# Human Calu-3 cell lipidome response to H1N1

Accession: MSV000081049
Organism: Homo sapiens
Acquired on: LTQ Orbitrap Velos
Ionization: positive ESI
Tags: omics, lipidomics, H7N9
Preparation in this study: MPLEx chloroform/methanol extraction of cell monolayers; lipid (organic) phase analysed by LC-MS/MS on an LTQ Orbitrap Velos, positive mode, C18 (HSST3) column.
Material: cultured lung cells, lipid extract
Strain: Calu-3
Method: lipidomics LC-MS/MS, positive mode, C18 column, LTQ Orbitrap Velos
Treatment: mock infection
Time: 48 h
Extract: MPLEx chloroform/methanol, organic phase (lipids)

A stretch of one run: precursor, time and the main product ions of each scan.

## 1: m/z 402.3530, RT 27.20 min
w [≤ 5 %] | 156.069; 366.359; 385.243
m [5–20 %] | 283.268; 384.324
s [20–50 %] | 174.071
vs [> 50 %] | 269.176

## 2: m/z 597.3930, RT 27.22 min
w [≤ 5 %] | 184.060; 203.112; 409.270; 515.250; 541.234; 554.240; 567.037
m [5–20 %] | 512.327; 524.295; 539.276; 579.574; 580.353
vs [> 50 %] | 219.099

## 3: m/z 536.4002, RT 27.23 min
w [≤ 5 %] | 124.998; 149.043
m [5–20 %] | 184.071; 281.047; 299.058; 415.031
vs [> 50 %] | 104.106; 536.400

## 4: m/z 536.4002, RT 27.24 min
w [≤ 5 %] | 281.823; 283.280; 478.232; 504.201
m [5–20 %] | 281.015; 476.213; 477.305; 520.115; 527.744
s [20–50 %] | 503.088
vs [> 50 %] | 519.051

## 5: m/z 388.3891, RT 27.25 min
w [≤ 5 %] | 91.053; 121.063; 270.312
s [20–50 %] | 268.296; 388.389
vs [> 50 %] | 119.084

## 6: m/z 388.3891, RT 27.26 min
w [≤ 5 %] | 245.296; 283.315; 314.015; 326.382; 344.114; 352.345
m [5–20 %] | 328.321
s [20–50 %] | 259.198; 315.215; 370.332; 371.205
vs [> 50 %] | 119.096; 268.291

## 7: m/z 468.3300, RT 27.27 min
w [≤ 5 %] | 393.288; 448.315
m [5–20 %] | 313.325
s [20–50 %] | 295.315; 312.322; 394.292
vs [> 50 %] | 294.312; 296.318; 314.328; 450.318; 468.329

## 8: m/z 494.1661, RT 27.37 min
w [≤ 5 %] | 258.096; 327.866; 394.208; 450.342; 457.795
m [5–20 %] | 128.023; 204.130; 210.167; 251.159; 280.135; 312.355; 321.388; 322.847; 324.185; 338.414; 339.337; 340.248; 392.286; 399.106; 413.921; 419.719; 420.379; 431.320; 433.240; 435.173; 436.353; 444.231; 445.104; 448.086; 449.552; 459.228
s [20–50 %] | 434.307; 458.525
vs [> 50 %] | 475.477; 476.374; 477.281

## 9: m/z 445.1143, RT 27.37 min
m [5–20 %] | 105.115; 110.963; 150.042; 161.795; 166.125; 177.995; 180.062; 193.212; 220.195; 272.323; 291.172; 341.012; 349.412; 365.299; 366.294; 405.785; 414.051; 428.343; 434.904
s [20–50 %] | 149.043; 359.024
vs [> 50 %] | 176.990; 342.014; 360.024

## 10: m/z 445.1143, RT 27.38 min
w [≤ 5 %] | 427.471
m [5–20 %] | 342.140; 428.312
vs [> 50 %] | 429.998

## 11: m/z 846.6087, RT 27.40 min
w [≤ 5 %] | 210.140; 262.063; 470.305; 505.216; 545.280; 637.297; 685.545; 705.582; 726.579; 748.446; 760.246; 767.598; 801.970; 803.278; 810.727
m [5–20 %] | 184.044; 510.452; 512.243; 527.459; 562.345; 564.295; 580.852; 639.593; 646.499; 723.471; 745.705; 757.228; 769.714; 785.607; 786.500; 787.474; 804.380; 829.720
s [20–50 %] | 759.417; 828.495
vs [> 50 %] | 661.651

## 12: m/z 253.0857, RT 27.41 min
w [≤ 5 %] | 107.084; 111.116; 113.059; 119.085; 133.063; 150.970; 168.905; 197.114; 207.093; 207.140; 211.908; 235.103
m [5–20 %] | 98.983; 109.100; 121.100; 123.078; 123.115; 126.935; 138.991; 140.989; 147.115; 193.000; 196.167; 235.124; 235.148; 235.159; 239.916
s [20–50 %] | 95.084; 132.961; 150.954; 195.033
vs [> 50 %] | 108.925; 116.966; 168.982; 229.920

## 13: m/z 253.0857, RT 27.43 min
w [≤ 5 %] | 125.116; 137.140; 141.092; 147.135; 151.087; 169.085; 176.947; 179.078; 189.152; 197.073; 210.159; 211.966; 225.222
m [5–20 %] | 175.056; 207.211; 217.185; 236.235
s [20–50 %] | 193.031
vs [> 50 %] | 194.961; 210.977; 235.105

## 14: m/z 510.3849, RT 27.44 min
w [≤ 5 %] | 124.998; 449.234
m [5–20 %] | 184.071
s [20–50 %] | 510.384
vs [> 50 %] | 104.106

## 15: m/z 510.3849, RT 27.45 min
w [≤ 5 %] | 327.357; 423.270; 450.359; 452.427; 467.384
m [5–20 %] | 167.912; 183.870; 433.425; 451.319; 492.320; 493.360
vs [> 50 %] | 104.078; 449.301

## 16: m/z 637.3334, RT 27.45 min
w [≤ 5 %] | 229.096; 239.080; 393.082; 469.150
m [5–20 %] | 165.029; 241.059; 297.121; 525.151; 581.198
s [20–50 %] | 525.216
vs [> 50 %] | 353.183; 581.277; 637.334

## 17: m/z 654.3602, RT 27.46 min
s [20–50 %] | 184.070; 399.757; 510.328; 560.723; 602.787; 615.209; 620.552
vs [> 50 %] | 598.268; 637.294

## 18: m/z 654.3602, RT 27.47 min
w [≤ 5 %] | 478.327; 511.470; 569.336; 594.332; 596.481; 609.939; 638.165
m [5–20 %] | 598.344; 636.475
vs [> 50 %] | 637.364

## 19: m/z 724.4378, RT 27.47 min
w [≤ 5 %] | 91.105; 107.050; 109.100; 135.116; 171.196; 243.000; 266.275; 327.170; 397.972; 428.487; 482.756; 539.425; 561.509; 647.347; 655.067
m [5–20 %] | 120.965; 146.980; 152.105; 164.005; 185.074; 186.074; 204.002; 353.182; 361.269; 364.252; 429.035; 674.479
s [20–50 %] | 581.271
vs [> 50 %] | 184.071; 637.333

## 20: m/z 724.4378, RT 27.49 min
w [≤ 5 %] | 361.280; 603.449; 626.617; 639.373; 663.794; 664.480; 680.381; 681.541; 689.288
m [5–20 %] | 364.265; 666.407; 706.597; 707.571
vs [> 50 %] | 637.316

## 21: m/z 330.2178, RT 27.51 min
w [≤ 5 %] | 95.085; 109.099; 123.115; 130.085; 148.095; 210.096; 265.936; 268.297; 304.943
m [5–20 %] | 98.983; 270.238; 282.311; 294.312
vs [> 50 %] | 312.322

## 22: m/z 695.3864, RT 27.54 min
w [≤ 5 %] | 113.028; 163.863; 185.075; 185.924; 369.164; 451.699; 494.469; 577.732; 598.022
m [5–20 %] | 353.182; 525.202; 695.386
s [20–50 %] | 184.070; 581.269
vs [> 50 %] | 637.332

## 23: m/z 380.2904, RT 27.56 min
w [≤ 5 %] | 212.104
m [5–20 %] | 268.166; 324.228
vs [> 50 %] | 380.290

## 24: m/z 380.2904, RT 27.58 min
w [≤ 5 %] | 212.106; 324.805; 363.261
m [5–20 %] | 362.258
vs [> 50 %] | 268.152; 324.200

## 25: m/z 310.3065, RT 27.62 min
vs [> 50 %] | 228.229; 310.306

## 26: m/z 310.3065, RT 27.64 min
w [≤ 5 %] | 143.010; 176.099; 210.152; 215.232; 250.117; 251.113; 265.262; 266.128
m [5–20 %] | 229.179; 293.180
s [20–50 %] | 292.295
vs [> 50 %] | 228.123

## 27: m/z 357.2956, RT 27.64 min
w [≤ 5 %] | 109.100; 121.100; 237.917; 265.938; 276.809; 279.952; 286.006; 296.290; 298.842; 317.852; 327.852; 339.259
m [5–20 %] | 227.922; 287.003
s [20–50 %] | 115.037; 267.964; 326.849
vs [> 50 %] | 316.854

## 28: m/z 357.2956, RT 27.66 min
w [≤ 5 %] | 194.972; 247.311; 262.996; 269.231; 297.278; 311.196
m [5–20 %] | 113.048; 132.949; 265.232; 283.177; 299.268; 301.119; 340.203; 348.836
s [20–50 %] | 115.060; 227.123; 339.209
vs [> 50 %] | 245.223

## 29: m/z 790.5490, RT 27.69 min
w [≤ 5 %] | 339.392; 358.110; 484.224; 550.418; 606.203; 653.529; 692.665; 713.408; 732.383; 734.921; 747.548; 753.922; 758.241; 761.213; 781.714
m [5–20 %] | 184.135; 591.473; 772.629; 773.600
s [20–50 %] | 731.552
vs [> 50 %] | 605.593

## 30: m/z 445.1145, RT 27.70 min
w [≤ 5 %] | 129.068; 131.084; 167.052; 225.040; 324.982
m [5–20 %] | 91.053; 105.032; 105.068; 117.068; 149.043; 176.990
s [20–50 %] | 312.293; 341.013; 359.023
vs [> 50 %] | 311.290

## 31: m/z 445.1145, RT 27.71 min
w [≤ 5 %] | 385.064; 428.210
m [5–20 %] | 312.230; 340.997; 427.210
vs [> 50 %] | 311.222; 429.042

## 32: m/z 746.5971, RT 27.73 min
w [≤ 5 %] | 184.833; 339.335; 463.234; 547.252; 561.480; 606.470; 686.319; 690.368; 702.260; 703.509; 711.531
m [5–20 %] | 661.333; 728.492; 729.597
s [20–50 %] | 605.552
vs [> 50 %] | 184.057

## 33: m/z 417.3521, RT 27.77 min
w [≤ 5 %] | 111.148; 119.135; 125.130; 129.066; 139.173; 147.079; 164.941; 168.094; 177.190; 209.247; 233.179; 269.338; 273.263; 289.232; 293.289; 298.289; 305.076; 319.239; 329.118; 340.252; 341.256; 357.165; 359.321; 363.359; 369.385; 371.296; 375.169
m [5–20 %] | 131.043; 307.313; 353.313; 361.166; 400.483
s [20–50 %] | 149.072
vs [> 50 %] | 167.014; 381.325; 399.305

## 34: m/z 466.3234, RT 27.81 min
w [≤ 5 %] | 155.008
m [5–20 %] | 392.287
s [20–50 %] | 312.322; 448.312; 466.322
vs [> 50 %] | 294.312

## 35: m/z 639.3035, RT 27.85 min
w [≤ 5 %] | 338.057; 339.140; 354.145; 355.186; 365.211; 393.091; 394.060; 395.079; 450.181; 469.442; 470.186; 471.178; 525.316; 526.308; 527.224; 581.153; 582.233; 593.038; 621.277
m [5–20 %] | 583.246; 630.571
vs [> 50 %] | 639.310

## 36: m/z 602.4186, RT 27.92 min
w [≤ 5 %] | 94.891; 114.062; 179.957; 307.978; 311.999; 442.287; 549.128; 590.087
m [5–20 %] | 184.069; 207.993; 241.154; 477.060; 515.303; 553.902
s [20–50 %] | 191.021; 493.090
vs [> 50 %] | 166.020; 219.171; 384.184

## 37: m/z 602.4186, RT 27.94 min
w [≤ 5 %] | 122.963; 135.097; 258.237; 311.273; 321.826; 339.026; 360.357; 400.223; 429.442; 440.268; 441.227; 472.278; 493.203; 505.420; 513.135; 530.131; 538.260; 539.154; 542.494; 544.415; 546.264; 557.328; 559.212; 560.206; 582.316; 587.072
m [5–20 %] | 165.971; 320.161; 497.452; 515.369; 517.120; 567.307; 584.214; 585.197
s [20–50 %] | 384.136
vs [> 50 %] | 602.425

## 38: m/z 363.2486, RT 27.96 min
w [≤ 5 %] | 95.085; 109.100; 123.115; 149.133; 322.848; 335.239
m [5–20 %] | 251.044; 307.106
vs [> 50 %] | 149.021

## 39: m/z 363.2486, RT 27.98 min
w [≤ 5 %] | 247.787; 303.190; 307.153
m [5–20 %] | 99.087; 265.155; 345.229
s [20–50 %] | 148.983
vs [> 50 %] | 247.030

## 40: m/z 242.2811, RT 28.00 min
w [≤ 5 %] | 82.012; 88.040; 117.087; 163.092
m [5–20 %] | 142.075; 143.031; 162.056; 167.988; 182.031; 182.923; 189.102; 197.112; 200.138; 201.893; 206.182; 233.127
vs [> 50 %] | 224.062; 225.052
